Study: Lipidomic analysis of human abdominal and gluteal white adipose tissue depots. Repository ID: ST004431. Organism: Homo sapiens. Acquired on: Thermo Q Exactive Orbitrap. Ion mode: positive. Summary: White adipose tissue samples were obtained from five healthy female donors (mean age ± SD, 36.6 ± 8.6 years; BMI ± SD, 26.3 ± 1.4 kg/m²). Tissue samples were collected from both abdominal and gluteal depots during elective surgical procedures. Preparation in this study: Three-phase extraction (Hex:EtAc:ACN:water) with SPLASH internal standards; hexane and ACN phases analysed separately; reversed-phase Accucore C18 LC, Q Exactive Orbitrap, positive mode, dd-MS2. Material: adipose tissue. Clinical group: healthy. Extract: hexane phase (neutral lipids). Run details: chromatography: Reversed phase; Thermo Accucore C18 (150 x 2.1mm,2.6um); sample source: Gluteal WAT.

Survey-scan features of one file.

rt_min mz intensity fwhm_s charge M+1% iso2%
7.04 776.234 1.7e6 11 1 70 54
7.04 340.358 1.8e5 130 - - -
7.04 964.783 1.3e5 16 - - -
7.04 907.778 1.1e5 80 - - -
7.04 372.167 8.4e4 67 - - -
7.04 369.264 7.1e4 42 - - -
7.04 396.908 7.0e4 27 - - -
7.04 289.274 6.6e4 40 - - -
7.04 301.901 6.4e4 16 - - -
7.08 710.492 4.1e5 11 1 56 -
7.08 687.416 3.9e5 8 - - -
7.08 969.739 1.2e5 19 - - -
7.08 483.844 7.2e4 45 - - -
7.12 568.459 6.5e5 11 - - -
7.12 403.379 1.4e5 43 - - -
7.12 505.353 7.9e4 29 - - -
7.12 668.548 6.8e4 24 - - -
7.17 420.406 3.9e5 43 1 23 -
7.17 972.758 9.4e4 32 - - -
7.17 341.269 8.1e4 216 - - -
7.17 255.196 7.7e4 21 - - -
7.17 411.173 7.7e4 37 - - -
7.21 492.368 1.1e5 37 - - -
7.21 476.309 8.9e4 93 - - -
7.26 510.357 2.8e5 27 1 34 -
7.26 391.830 8.3e4 29 - - -
7.26 550.419 7.3e4 16 - - -
7.26 448.293 7.2e4 35 - - -
7.30 469.302 1.3e5 32 - - -
7.30 910.715 1.1e5 13 - - -
7.30 426.843 8.8e4 256 - - -
7.30 919.816 8.4e4 48 - - -
7.34 537.314 1.7e6 11 1 35 -
7.34 582.372 1.3e6 11 - - -
7.34 915.670 1.3e6 19 1 64 24
7.34 554.340 7.0e5 8 - - -
7.34 559.296 6.7e5 8 - - -
7.34 366.374 4.3e5 11 - - -
7.34 859.607 2.6e5 27 - - -
7.34 536.433 1.4e5 32 - - -
7.34 261.112 7.6e4 16 - - -
7.39 376.379 2.3e5 16 - - -
7.39 359.353 1.7e5 40 - - -
7.39 289.180 1.6e5 40 - - -
7.39 263.238 1.4e5 568 - - -
7.39 656.583 8.7e4 128 - - -
7.39 623.454 7.4e4 32 - - -
7.39 371.280 6.8e4 82 - - -
7.39 322.187 6.2e4 29 - - -
7.48 414.432 3.2e5 21 1 22 -
7.48 496.510 7.2e4 40 - - -
7.48 837.774 6.7e4 29 - - -
7.52 448.392 7.5e5 11 1 33 -
7.52 431.353 3.5e5 8 - - -
7.52 472.438 2.1e5 16 - - -
7.52 768.636 7.0e4 19 - - -
7.57 425.364 4.4e5 37 1 26 -
7.57 427.379 3.8e5 16 - - -
7.57 444.406 2.6e5 13 - - -
7.57 556.366 1.8e5 21 - - -
7.57 328.082 1.1e5 304 - - -
7.57 492.443 1.0e5 32 - - -
7.57 779.660 9.4e4 200 - - -
7.57 561.320 8.5e4 13 - - -
7.57 532.385 7.7e4 43 - - -
7.57 711.598 6.7e4 24 - - -
7.57 904.764 6.6e4 32 - - -
7.57 327.217 5.6e4 16 - - -
7.61 307.191 5.9e5 13 - - -
7.61 315.254 9.1e4 96 - - -
7.61 907.779 7.7e4 51 - - -
7.61 262.888 7.5e4 40 - - -
7.61 674.413 7.3e4 37 - - -
7.61 304.155 7.0e4 69 - - -
7.61 477.098 6.9e4 101 - - -
7.65 915.669 5.8e5 11 1 69 -
7.65 470.421 1.7e5 48 - - -
7.65 929.685 1.6e5 11 - - -
7.65 255.196 8.3e4 43 - - -
7.65 458.349 7.6e4 16 - - -
7.65 834.757 7.5e4 32 - - -
7.65 483.844 7.5e4 98 - - -
7.65 259.191 7.0e4 29 - - -
7.65 373.901 6.8e4 27 - - -
7.70 506.422 1.4e6 32 1 36 6
7.74 457.274 1.4e5 35 - - -
7.74 308.280 8.0e4 27 - - -
7.74 463.320 7.4e4 16 - - -
7.79 499.320 7.4e5 29 1 32 -
7.79 766.693 8.5e4 13 - - -
7.83 540.427 4.4e5 27 1 37 -
7.83 342.374 6.5e4 21 - - -
7.83 372.167 6.5e4 16 - - -
7.88 433.366 3.0e5 11 - - -
7.88 352.358 1.4e5 27 - - -
7.88 409.272 7.6e4 19 - - -
7.88 545.383 7.2e4 16 - - -
7.88 645.468 7.2e4 29 - - -
7.88 549.489 6.2e4 21 - - -
7.88 411.120 6.0e4 21 - - -
7.92 337.236 6.5e4 27 - - -
7.96 490.403 3.8e5 13 1 34 -
7.96 445.369 2.1e5 16 - - -
7.96 414.869 8.1e4 98 - - -
7.96 513.389 7.9e4 40 - - -
7.96 598.507 7.3e4 24 - - -
7.96 766.620 6.6e4 24 - - -
8.01 530.443 3.1e5 29 1 36 -
8.01 400.182 8.1e4 160 - - -
8.01 746.565 6.9e4 45 - - -
8.01 578.524 6.5e4 29 - - -
8.05 850.253 1.3e6 13 1 83 70
8.05 355.285 8.2e5 35 1 24 -
8.05 694.461 5.2e5 11 - - -
8.05 362.291 9.3e4 264 - - -
8.05 516.467 6.3e4 11 - - -
8.10 546.489 1.7e5 35 - - -
8.10 686.183 1.2e5 13 - - -
8.14 467.318 4.1e5 16 1 23 -
8.14 445.336 1.4e5 13 - - -
8.14 623.454 9.3e4 24 - - -
8.14 319.285 7.3e4 224 - - -
8.14 513.337 7.2e4 19 - - -
8.14 315.273 6.2e4 16 - - -
8.19 626.217 1.6e6 21 1 56 39
8.19 520.437 1.4e5 40 - - -
8.19 371.102 9.7e4 24 - - -
8.23 497.362 2.9e5 35 1 38 -
8.23 475.380 2.5e5 35 1 30 -
8.23 454.294 7.8e4 90 - - -
8.23 513.420 6.0e4 24 - - -
8.28 317.886 1.1e5 413 - - -
8.28 766.693 7.3e4 74 - - -
8.32 354.895 7.2e4 35 - - -
8.32 458.349 7.1e4 35 - - -
8.32 322.187 7.0e4 72 - - -
8.36 576.467 4.6e5 19 1 35 -
8.36 569.365 2.9e5 19 1 41 -
8.36 385.155 6.2e4 29 - - -
8.41 569.387 3.3e5 19 1 37 -
8.41 564.431 3.2e5 19 1 35 -
8.41 585.360 1.0e5 11 - - -
8.45 955.759 1.7e6 11 1 66 24
8.45 933.777 9.3e5 11 1 61 24
8.45 978.836 2.5e5 11 - - -
8.45 971.733 1.8e5 11 - - -
8.45 1192.806 1.7e5 16 - - -
8.45 592.462 9.1e4 11 - - -
8.45 549.489 7.0e4 13 - - -
8.45 417.347 6.5e4 58 - - -
8.50 879.748 7.1e4 24 - - -
8.54 395.332 3.8e5 11 - - -
8.54 948.788 1.3e5 11 - - -
8.59 642.472 7.0e4 29 - - -
8.59 837.774 6.4e4 11 - - -
8.63 494.567 1.7e5 32 - - -
8.63 834.757 7.3e4 50 - - -
8.63 766.621 6.8e4 48 - - -
8.67 904.765 7.9e4 24 - - -
8.67 898.789 6.5e4 40 - - -
8.67 259.191 6.5e4 29 - - -
8.67 793.676 6.3e4 19 - - -
8.67 372.167 6.1e4 66 - - -
8.72 369.264 6.6e4 133 - - -
8.72 315.273 6.3e4 19 - - -
8.76 409.311 1.0e6 11 1 33 -
8.76 511.378 8.6e4 19 - - -
8.76 641.839 7.0e4 50 - - -
8.76 257.191 6.1e4 19 - - -
8.81 422.343 3.3e5 8 - - -
8.81 317.116 7.9e4 149 - - -
8.81 578.524 7.0e4 56 - - -
8.81 839.754 6.1e4 29 - - -
8.81 306.243 5.3e4 21 - - -
8.85 371.280 6.6e4 13 - - -
8.89 438.348 5.9e5 13 - - -
8.89 302.145 1.3e5 226 - - -
8.89 747.536 6.7e4 21 - - -
8.89 275.201 6.3e4 19 - - -
8.89 479.263 6.1e4 21 - - -
8.89 374.064 6.0e4 43 - - -
8.94 299.111 1.9e5 218 - - -
8.94 469.367 1.7e5 11 - - -
8.94 270.280 1.1e5 155 - - -
8.94 447.384 8.4e4 11 - - -
8.94 457.273 7.1e4 34 - - -
8.94 349.061 6.4e4 40 - - -
8.94 470.352 5.9e4 24 - - -
8.98 253.180 9.0e4 197 - - -
8.98 454.867 6.9e4 45 - - -
8.98 424.204 6.8e4 29 - - -
8.98 452.235 6.3e4 27 - - -
9.03 383.332 1.1e5 37 - - -
9.03 476.359 6.3e4 40 - - -
9.07 924.272 1.0e6 11 1 86 79
9.07 607.393 3.9e5 8 - - -
9.07 261.112 8.3e4 163 - - -
9.07 372.067 7.4e4 85 - - -
9.07 880.760 5.3e4 21 - - -
9.12 768.706 6.7e4 21 - - -
